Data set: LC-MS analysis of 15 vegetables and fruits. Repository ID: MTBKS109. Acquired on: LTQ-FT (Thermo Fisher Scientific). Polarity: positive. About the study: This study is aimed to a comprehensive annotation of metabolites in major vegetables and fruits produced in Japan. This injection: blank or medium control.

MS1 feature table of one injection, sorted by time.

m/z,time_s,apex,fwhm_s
581.411,4255,5.4e3,9
526.040,4255,5.0e3,13
690.420,4255,5.0e3,16
552.341,4255,5.0e3,7
649.809,4255,4.3e3,11
480.297,4255,3.5e3,16
355.230,4262,6.1e3,18
342.254,4262,4.1e3,14
526.051,4264,6.8e3,25
552.350,4264,6.3e3,25
736.462,4264,4.5e3,25
502.138,4264,3.7e3,29
376.288,4267,4.8e3,18
345.282,4267,4.0e3,18
613.715,4269,4.9e3,25
526.044,4269,4.6e3,18
359.261,4271,6.4e3,63
581.423,4273,7.2e3,34
613.723,4273,6.5e3,34
690.438,4273,5.8e3,23
649.825,4273,5.7e3,9
376.287,4273,5.0e3,16
502.141,4273,3.1e3,11
381.243,4276,6.0e3,90
249.206,4276,5.4e3,18
345.282,4278,3.5e3,32
526.066,4280,6.8e3,18
581.442,4280,6.5e3,18
736.484,4280,3.7e3,45
441.901,4280,3.2e3,18
408.277,4283,3.3e3,99
355.230,4285,5.1e3,27
480.320,4287,3.9e3,23
342.254,4287,3.5e3,41
649.818,4289,6.2e3,45
526.049,4289,4.4e3,13
390.267,4289,3.7e3,18
344.269,4289,3.3e3,68
480.304,4292,3.3e3,32
512.272,4294,4.9e3,74
